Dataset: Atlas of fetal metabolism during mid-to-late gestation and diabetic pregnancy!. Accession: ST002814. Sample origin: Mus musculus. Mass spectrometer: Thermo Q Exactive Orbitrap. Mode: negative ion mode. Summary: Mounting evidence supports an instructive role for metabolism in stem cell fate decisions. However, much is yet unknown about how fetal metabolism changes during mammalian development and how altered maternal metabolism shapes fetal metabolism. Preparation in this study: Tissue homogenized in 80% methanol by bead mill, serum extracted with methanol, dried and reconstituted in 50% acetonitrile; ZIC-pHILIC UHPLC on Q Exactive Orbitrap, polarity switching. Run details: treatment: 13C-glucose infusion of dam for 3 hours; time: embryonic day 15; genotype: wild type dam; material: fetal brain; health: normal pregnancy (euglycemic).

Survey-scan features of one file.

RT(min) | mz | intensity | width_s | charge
4.36 | 166.060 | 3.6e4 | 54 | -
4.36 | 451.144 | 3.6e4 | 13 | -
4.36 | 152.020 | 3.3e4 | 13 | -
4.36 | 342.011 | 3.3e4 | 13 | -
4.36 | 182.944 | 3.1e4 | 13 | -
4.36 | 379.098 | 3.0e4 | 16 | -
4.36 | 181.016 | 2.9e4 | 16 | -
4.36 | 154.945 | 2.8e4 | 48 | -
4.36 | 187.096 | 2.8e4 | 19 | -
4.36 | 358.149 | 2.5e4 | 23 | -
4.36 | 78.994 | 2.4e4 | 23 | -
4.36 | 160.023 | 2.2e4 | 151 | -
4.36 | 229.092 | 1.9e4 | 29 | -
4.36 | 172.096 | 1.5e4 | 45 | -
4.41 | 92.039 | 8.4e4 | 38 | -
4.41 | 374.154 | 7.2e4 | 19 | -
4.41 | 79.955 | 6.7e4 | 70 | -
4.41 | 174.039 | 4.9e4 | 45 | -
4.41 | 174.075 | 4.8e4 | 42 | -
4.41 | 325.965 | 3.7e4 | 19 | -
4.41 | 291.087 | 3.7e4 | 16 | -
4.41 | 398.085 | 3.5e4 | 16 | -
4.41 | 173.982 | 3.1e4 | 26 | -
4.41 | 217.051 | 3.0e4 | 38 | -
4.41 | 166.028 | 2.9e4 | 55 | -
4.41 | 159.076 | 2.3e4 | 26 | -
4.41 | 339.048 | 2.3e4 | 13 | -
4.41 | 122.070 | 2.3e4 | 39 | -
4.41 | 159.028 | 2.0e4 | 23 | -
4.41 | 243.086 | 1.8e4 | 64 | -
4.41 | 185.044 | 1.8e4 | 57 | -
4.47 | 372.102 | 1.9e5 | 19 | 1
4.47 | 207.076 | 1.9e5 | 29 | 1
4.47 | 92.043 | 1.6e5 | 19 | -
4.47 | 218.084 | 1.5e5 | 32 | -
4.47 | 248.076 | 8.4e4 | 45 | -
4.47 | 92.045 | 8.2e4 | 23 | -
4.47 | 182.987 | 7.3e4 | 32 | -
4.47 | 324.164 | 6.8e4 | 23 | -
4.47 | 131.043 | 6.4e4 | 35 | -
4.47 | 90.029 | 6.1e4 | 19 | -
4.47 | 169.016 | 5.1e4 | 26 | -
4.47 | 301.999 | 5.1e4 | 32 | -
4.47 | 151.980 | 4.8e4 | 23 | -
4.47 | 182.979 | 3.2e4 | 70 | -
4.47 | 253.037 | 2.8e4 | 16 | -
4.47 | 205.089 | 2.8e4 | 60 | -
4.47 | 343.061 | 2.7e4 | 54 | -
4.47 | 399.078 | 2.2e4 | 19 | -
4.47 | 153.000 | 2.2e4 | 26 | -
4.47 | 142.085 | 2.1e4 | 39 | -
4.47 | 447.207 | 2.0e4 | 29 | -
4.47 | 197.020 | 1.8e4 | 19 | -
4.47 | 94.981 | 1.8e4 | 38 | -
4.47 | 305.135 | 1.6e4 | 26 | -
4.53 | 220.091 | 2.2e5 | 32 | 1
4.53 | 219.088 | 1.4e5 | 29 | -
4.53 | 161.044 | 1.1e5 | 42 | -
4.53 | 130.069 | 1.0e5 | 23 | -
4.53 | 322.112 | 8.5e4 | 32 | -
4.53 | 270.100 | 8.4e4 | 32 | -
4.53 | 130.124 | 5.6e4 | 35 | -
4.53 | 196.071 | 5.0e4 | 32 | -
4.53 | 149.043 | 3.4e4 | 22 | -
4.53 | 132.047 | 3.0e4 | 32 | -
4.53 | 201.111 | 2.8e4 | 42 | -
4.53 | 182.947 | 2.7e4 | 13 | -
4.53 | 184.071 | 2.5e4 | 29 | -
4.53 | 152.007 | 2.3e4 | 26 | -
4.53 | 339.121 | 2.0e4 | 29 | -
4.53 | 218.065 | 1.9e4 | 22 | -
4.53 | 240.142 | 1.7e4 | 51 | -
4.58 | 158.117 | 2.1e5 | 35 | 1
4.58 | 281.097 | 1.1e5 | 13 | -
4.58 | 146.964 | 1.0e5 | 13 | -
4.58 | 308.072 | 9.0e4 | 19 | -
4.58 | 348.089 | 7.6e4 | 35 | 1
4.58 | 235.952 | 7.2e4 | 19 | -
4.58 | 160.123 | 7.0e4 | 32 | -
4.58 | 280.077 | 6.2e4 | 13 | -
4.58 | 256.066 | 4.4e4 | 16 | -
4.58 | 273.075 | 4.0e4 | 19 | -
4.58 | 220.117 | 3.8e4 | 35 | -
4.58 | 444.196 | 2.9e4 | 23 | -
4.58 | 150.015 | 2.9e4 | 29 | -
4.58 | 272.107 | 2.9e4 | 32 | -
4.58 | 300.118 | 2.7e4 | 16 | -
4.58 | 128.018 | 2.6e4 | 29 | -
4.58 | 264.072 | 2.6e4 | 22 | -
4.58 | 160.947 | 2.3e4 | 82 | -
4.58 | 215.102 | 2.0e4 | 26 | -
4.58 | 152.009 | 1.8e4 | 19 | -
4.58 | 213.184 | 1.4e4 | 53 | -
4.63 | 264.107 | 2.0e5 | 32 | 1
4.63 | 176.055 | 1.8e5 | 35 | 1
4.63 | 236.003 | 1.4e5 | 29 | -
4.63 | 173.007 | 1.2e5 | 32 | -
4.63 | 204.113 | 7.2e4 | 38 | -
4.63 | 130.080 | 6.1e4 | 29 | -
4.63 | 130.081 | 4.9e4 | 32 | -
4.63 | 411.124 | 4.9e4 | 32 | -
4.63 | 231.097 | 3.2e4 | 42 | -
4.63 | 185.091 | 3.0e4 | 32 | -
4.63 | 350.096 | 2.9e4 | 29 | -
4.63 | 136.005 | 2.5e4 | 32 | -
4.63 | 130.065 | 2.4e4 | 22 | -
4.63 | 286.089 | 2.3e4 | 32 | -
4.63 | 184.892 | 2.3e4 | 66 | -
4.63 | 282.278 | 1.4e4 | 19 | -
4.68 | 202.107 | 2.4e5 | 38 | 1
4.68 | 148.050 | 1.2e5 | 13 | -
4.68 | 130.102 | 9.7e4 | 26 | -
4.68 | 144.974 | 8.3e4 | 54 | -
4.68 | 266.114 | 6.8e4 | 32 | -
4.68 | 179.065 | 6.7e4 | 29 | -
4.68 | 158.018 | 5.6e4 | 31 | -
4.68 | 280.084 | 3.7e4 | 29 | -
4.68 | 131.082 | 3.1e4 | 39 | -
4.68 | 142.994 | 2.8e4 | 51 | -
4.68 | 250.067 | 2.8e4 | 22 | -
4.68 | 128.050 | 2.4e4 | 23 | -
4.68 | 130.013 | 1.7e4 | 28 | -
4.68 | 131.008 | 1.6e4 | 13 | -
4.68 | 132.092 | 1.5e4 | 22 | -
4.68 | 166.047 | 1.4e4 | 25 | -
4.74 | 156.011 | 2.1e5 | 28 | -
4.74 | 253.048 | 1.2e5 | 28 | -
4.74 | 157.015 | 1.2e5 | 28 | -
4.74 | 390.132 | 7.8e4 | 35 | -
4.74 | 127.049 | 5.5e4 | 22 | -
4.74 | 113.025 | 4.8e4 | 42 | -
4.74 | 118.049 | 4.7e4 | 51 | -
4.74 | 184.096 | 3.9e4 | 28 | -
4.74 | 148.060 | 3.1e4 | 89 | -
4.74 | 418.181 | 2.4e4 | 41 | -
4.74 | 363.175 | 2.4e4 | 32 | -
4.74 | 148.034 | 2.2e4 | 16 | -
4.74 | 130.092 | 2.0e4 | 26 | -
4.74 | 112.013 | 1.7e4 | 13 | -
4.74 | 329.122 | 1.3e4 | 28 | -
4.79 | 342.121 | 1.6e5 | 19 | 1
4.79 | 390.113 | 6.8e4 | 25 | 1
4.79 | 130.103 | 6.1e4 | 22 | -
4.79 | 198.053 | 5.5e4 | 25 | -
4.79 | 145.996 | 4.0e4 | 19 | -
4.79 | 189.086 | 3.6e4 | 25 | -
4.79 | 283.132 | 3.6e4 | 22 | -
4.79 | 148.035 | 3.1e4 | 16 | -
4.79 | 209.040 | 3.0e4 | 22 | -
4.79 | 284.081 | 2.3e4 | 13 | -
4.79 | 154.060 | 2.1e4 | 29 | -
4.79 | 381.186 | 1.6e4 | 13 | -
4.79 | 143.044 | 1.4e4 | 19 | -
4.84 | 150.038 | 2.1e5 | 22 | -
4.84 | 195.043 | 1.9e5 | 22 | 1
4.84 | 146.063 | 9.2e4 | 22 | -
4.84 | 322.007 | 8.1e4 | 22 | -
4.84 | 188.034 | 7.2e4 | 19 | -
4.84 | 244.030 | 6.5e4 | 19 | -
4.84 | 146.039 | 5.0e4 | 22 | -
4.84 | 100.039 | 4.5e4 | 25 | -
4.84 | 139.013 | 4.4e4 | 28 | -
4.84 | 319.075 | 3.3e4 | 16 | -
4.84 | 265.121 | 3.1e4 | 13 | -
4.84 | 317.099 | 3.1e4 | 31 | -
4.84 | 232.024 | 3.0e4 | 16 | -
4.84 | 147.041 | 2.8e4 | 19 | -
4.84 | 153.029 | 2.4e4 | 28 | -
4.84 | 231.022 | 2.2e4 | 19 | -
4.84 | 325.112 | 2.1e4 | 34 | -
4.84 | 137.024 | 2.1e4 | 172 | -
4.84 | 82.028 | 2.0e4 | 28 | -
4.84 | 211.107 | 2.0e4 | 63 | -
4.84 | 95.023 | 2.0e4 | 25 | -
4.84 | 322.058 | 1.9e4 | 13 | -
4.84 | 169.085 | 1.8e4 | 32 | -
4.84 | 334.124 | 1.5e4 | 13 | -
4.84 | 234.097 | 1.3e4 | 16 | -
4.84 | 230.984 | 1.2e4 | 13 | -
4.89 | 74.023 | 1.7e5 | 25 | -
4.89 | 192.032 | 1.2e5 | 53 | -
4.89 | 293.097 | 7.1e4 | 19 | -
4.89 | 104.034 | 6.3e4 | 22 | -
4.89 | 148.022 | 5.0e4 | 25 | -
4.89 | 168.026 | 4.3e4 | 19 | -
4.89 | 182.011 | 4.0e4 | 25 | -
4.89 | 134.080 | 2.5e4 | 28 | -
4.89 | 310.128 | 2.4e4 | 76 | -
4.89 | 148.090 | 2.4e4 | 19 | -
4.89 | 357.132 | 2.4e4 | 19 | -
4.89 | 210.042 | 2.3e4 | 31 | -
4.89 | 296.072 | 2.2e4 | 22 | -
4.89 | 244.117 | 2.1e4 | 54 | -
4.89 | 84.044 | 2.0e4 | 16 | -
4.89 | 70.028 | 1.9e4 | 16 | -
4.89 | 138.986 | 1.8e4 | 34 | -
4.89 | 185.026 | 1.6e4 | 31 | -
4.95 | 320.009 | 6.2e4 | 22 | -
4.95 | 320.060 | 4.9e4 | 22 | -
4.95 | 406.196 | 4.0e4 | 12 | -
4.95 | 134.026 | 2.7e4 | 19 | -
4.95 | 176.000 | 2.6e4 | 19 | -
4.95 | 337.086 | 2.4e4 | 16 | -
4.95 | 145.060 | 1.7e4 | 31 | -
4.95 | 367.116 | 1.6e4 | 40 | -
5.00 | 203.066 | 2.4e5 | 25 | 1
5.00 | 225.063 | 1.8e5 | 22 | 1
5.00 | 320.160 | 1.3e5 | 19 | -
5.00 | 182.935 | 9.8e4 | 25 | -
5.00 | 414.168 | 9.3e4 | 22 | -
5.00 | 126.903 | 7.7e4 | 19 | -
5.00 | 185.020 | 6.7e4 | 25 | -
5.00 | 206.076 | 5.8e4 | 22 | -
5.00 | 209.022 | 4.0e4 | 25 | -
5.00 | 299.006 | 3.3e4 | 15 | -
5.00 | 265.055 | 2.7e4 | 16 | -
5.00 | 219.097 | 2.6e4 | 19 | -
5.00 | 171.039 | 2.3e4 | 90 | -
5.00 | 125.989 | 2.1e4 | 15 | -
5.00 | 166.064 | 1.9e4 | 41 | -
5.00 | 337.042 | 1.9e4 | 25 | -
5.00 | 241.037 | 1.8e4 | 16 | -
5.00 | 350.118 | 1.6e4 | 12 | -
5.05 | 155.044 | 9.1e4 | 28 | -
5.05 | 182.954 | 8.4e4 | 85 | -
5.05 | 230.102 | 4.4e4 | 34 | -
5.05 | 180.032 | 4.1e4 | 25 | -
5.05 | 298.954 | 3.7e4 | 12 | -
5.05 | 116.049 | 2.9e4 | 28 | -
5.05 | 216.097 | 2.2e4 | 15 | -
5.05 | 215.066 | 1.9e4 | 72 | -
5.05 | 77.013 | 1.6e4 | 87 | -
5.05 | 142.064 | 1.5e4 | 21 | -
5.10 | 122.974 | 1.6e5 | 78 | -
5.10 | 346.089 | 1.5e5 | 16 | -
5.10 | 403.110 | 1.3e5 | 16 | 1
5.10 | 344.073 | 1.1e5 | 16 | -
5.10 | 425.107 | 9.9e4 | 22 | 1
5.10 | 137.034 | 8.0e4 | 31 | -
5.10 | 433.120 | 6.0e4 | 16 | -
5.10 | 316.115 | 5.7e4 | 19 | -
5.10 | 387.115 | 5.5e4 | 13 | -
5.10 | 404.165 | 4.8e4 | 44 | -
5.10 | 337.078 | 4.3e4 | 13 | -
5.10 | 199.058 | 4.0e4 | 37 | -
5.10 | 355.089 | 2.7e4 | 13 | -
5.10 | 125.006 | 2.6e4 | 16 | -
5.10 | 338.071 | 2.5e4 | 15 | -
5.10 | 406.120 | 2.4e4 | 13 | -
5.10 | 203.114 | 2.2e4 | 25 | -
5.10 | 368.070 | 2.2e4 | 13 | -
5.10 | 141.065 | 1.9e4 | 15 | -
5.10 | 226.952 | 1.5e4 | 44 | -
5.10 | 457.154 | 1.3e4 | 22 | -
5.15 | 199.068 | 2.4e5 | 31 | -
5.15 | 389.083 | 2.3e5 | 19 | -
5.15 | 199.028 | 1.8e5 | 34 | -
5.15 | 259.128 | 1.6e5 | 31 | -
5.15 | 373.052 | 7.5e4 | 47 | -
5.15 | 380.986 | 7.0e4 | 41 | -
5.15 | 199.051 | 4.7e4 | 34 | -
5.15 | 437.167 | 4.4e4 | 19 | -
5.15 | 347.016 | 3.8e4 | 22 | -
5.15 | 392.077 | 3.0e4 | 15 | -
5.15 | 516.158 | 2.7e4 | 12 | -
5.15 | 448.120 | 2.6e4 | 13 | -
5.15 | 467.115 | 2.4e4 | 13 | -
5.15 | 89.014 | 2.1e4 | 25 | -
5.15 | 167.033 | 2.0e4 | 22 | -
5.15 | 459.172 | 1.9e4 | 15 | -
5.15 | 193.035 | 1.6e4 | 34 | -
5.15 | 228.203 | 1.6e4 | 15 | -
5.15 | 156.101 | 1.5e4 | 109 | -
5.21 | 325.034 | 1.8e5 | 19 | -
5.21 | 315.001 | 1.6e5 | 25 | 1
5.21 | 136.039 | 1.3e5 | 28 | -
5.21 | 293.113 | 6.5e4 | 31 | -
5.21 | 203.029 | 4.8e4 | 19 | -
5.21 | 422.141 | 4.3e4 | 31 | -
5.21 | 78.957 | 3.9e4 | 28 | -
5.21 | 154.049 | 3.5e4 | 34 | -
5.21 | 224.036 | 3.2e4 | 28 | -
5.21 | 359.074 | 2.5e4 | 34 | -
5.21 | 277.013 | 2.2e4 | 22 | -
5.21 | 94.991 | 2.2e4 | 60 | -
5.21 | 182.980 | 2.2e4 | 53 | -
5.21 | 182.949 | 2.1e4 | 47 | -
5.21 | 166.021 | 2.0e4 | 109 | -
5.21 | 511.039 | 1.8e4 | 22 | -
5.21 | 297.013 | 1.8e4 | 19 | -
5.21 | 493.020 | 1.6e4 | 15 | -
5.21 | 727.245 | 1.5e4 | 15 | -
5.21 | 166.108 | 1.3e4 | 31 | -
5.26 | 407.066 | 1.8e5 | 25 | -
5.26 | 621.106 | 1.7e5 | 19 | 1
5.26 | 317.016 | 1.3e5 | 22 | -
5.26 | 157.024 | 1.2e5 | 31 | -
5.26 | 80.973 | 1.2e5 | 31 | -
5.26 | 199.109 | 1.1e5 | 22 | -
5.26 | 265.008 | 7.7e4 | 37 | -
5.26 | 477.057 | 6.8e4 | 19 | -
5.26 | 158.027 | 5.7e4 | 31 | -
5.26 | 443.044 | 5.7e4 | 28 | -
5.26 | 503.053 | 5.7e4 | 22 | -
5.26 | 610.167 | 5.3e4 | 25 | 1
5.26 | 406.070 | 4.8e4 | 22 | -
5.26 | 643.089 | 4.7e4 | 22 | -
5.26 | 183.027 | 4.7e4 | 109 | -
5.26 | 429.048 | 3.9e4 | 28 | -
5.26 | 398.995 | 3.8e4 | 19 | -
5.26 | 357.068 | 3.5e4 | 19 | -
5.26 | 182.973 | 3.3e4 | 154 | -
5.26 | 437.037 | 3.1e4 | 25 | -
5.26 | 121.049 | 2.8e4 | 25 | -
5.26 | 425.077 | 2.6e4 | 15 | -
5.26 | 411.028 | 2.5e4 | 31 | -
5.26 | 157.060 | 2.3e4 | 275 | -
5.26 | 243.144 | 2.2e4 | 19 | -
5.26 | 389.020 | 1.9e4 | 12 | -
5.26 | 832.193 | 1.7e4 | 15 | -
5.26 | 388.965 | 1.6e4 | 15 | -
5.26 | 324.991 | 1.5e4 | 22 | -
5.26 | 122.023 | 1.2e4 | 19 | -
5.31 | 116.927 | 1.7e5 | 12 | -
5.31 | 198.961 | 1.2e5 | 28 | -
5.31 | 399.049 | 1.2e5 | 19 | -
5.31 | 225.032 | 1.1e5 | 31 | -
5.31 | 302.013 | 5.8e4 | 34 | -
5.31 | 191.087 | 4.6e4 | 56 | -
5.31 | 191.043 | 4.2e4 | 22 | -
5.31 | 236.992 | 4.1e4 | 31 | -
5.31 | 199.013 | 3.7e4 | 25 | -
5.31 | 398.052 | 3.2e4 | 22 | -
5.31 | 629.092 | 2.6e4 | 15 | -
5.31 | 80.010 | 1.8e4 | 94 | -
5.31 | 381.065 | 1.8e4 | 12 | -
5.31 | 514.096 | 1.5e4 | 25 | -
5.31 | 172.996 | 1.4e4 | 22 | -
5.31 | 95.003 | 1.4e4 | 44 | -
5.31 | 165.996 | 1.2e4 | 28 | -
5.36 | 381.029 | 2.3e5 | 25 | 1
5.36 | 391.031 | 1.4e5 | 19 | -
5.36 | 199.113 | 7.4e4 | 25 | -
5.36 | 129.001 | 5.5e4 | 46 | -
5.36 | 413.044 | 4.7e4 | 25 | -
5.36 | 632.149 | 4.6e4 | 28 | -
5.36 | 373.100 | 4.3e4 | 25 | -
5.36 | 390.034 | 4.2e4 | 15 | -
5.36 | 129.022 | 4.0e4 | 44 | -
5.36 | 159.030 | 4.0e4 | 19 | -
5.36 | 113.034 | 4.0e4 | 34 | -
5.36 | 261.004 | 3.6e4 | 28 | -
5.36 | 183.030 | 3.0e4 | 19 | -
5.36 | 379.013 | 3.0e4 | 59 | -
5.36 | 409.073 | 2.9e4 | 25 | -
5.36 | 166.078 | 2.3e4 | 31 | -
5.36 | 169.085 | 2.0e4 | 40 | -
5.36 | 389.014 | 1.9e4 | 12 | -
5.36 | 254.994 | 1.9e4 | 28 | -
5.36 | 193.106 | 1.5e4 | 78 | -
5.36 | 160.034 | 1.3e4 | 13 | -
5.41 | 146.080 | 1.3e5 | 31 | -
5.41 | 171.064 | 1.2e5 | 40 | 1
5.41 | 191.048 | 1.1e5 | 22 | -
5.41 | 191.009 | 8.3e4 | 34 | -
5.41 | 363.104 | 6.3e4 | 25 | -
5.41 | 184.966 | 5.4e4 | 63 | -
5.41 | 442.121 | 4.2e4 | 22 | -
5.41 | 363.072 | 3.5e4 | 28 | -
5.41 | 402.105 | 2.8e4 | 40 | -
5.41 | 379.990 | 2.3e4 | 34 | -
5.41 | 286.990 | 2.0e4 | 28 | -
5.41 | 191.000 | 1.8e4 | 25 | -
5.41 | 127.013 | 1.6e4 | 44 | -
5.41 | 127.038 | 1.5e4 | 68 | -
5.41 | 239.016 | 1.5e4 | 22 | -
5.41 | 269.247 | 1.5e4 | 34 | -
5.41 | 109.039 | 1.4e4 | 28 | -
5.46 | 390.078 | 1.2e5 | 34 | -
5.46 | 420.125 | 6.7e4 | 31 | -
5.46 | 261.011 | 5.1e4 | 34 | -
5.46 | 450.978 | 4.2e4 | 37 | -
5.46 | 184.988 | 3.8e4 | 50 | -
5.46 | 128.979 | 3.2e4 | 50 | -
5.46 | 393.115 | 3.1e4 | 25 | -
5.46 | 191.030 | 2.8e4 | 28 | -
5.46 | 116.055 | 2.7e4 | 13 | -
5.46 | 217.014 | 2.5e4 | 28 | -
5.46 | 110.034 | 2.5e4 | 34 | -
5.46 | 127.075 | 2.3e4 | 78 | -
5.46 | 374.997 | 2.1e4 | 31 | -
5.46 | 326.982 | 1.9e4 | 28 | -
5.46 | 166.064 | 1.6e4 | 78 | -
5.52 | 152.994 | 1.9e5 | 25 | -
5.52 | 187.096 | 8.9e4 | 28 | -
5.52 | 351.069 | 5.4e4 | 19 | -
5.52 | 388.079 | 4.4e4 | 37 | -
5.52 | 264.059 | 3.5e4 | 22 | -
5.52 | 129.013 | 3.4e4 | 50 | -
5.52 | 116.085 | 3.3e4 | 19 | -
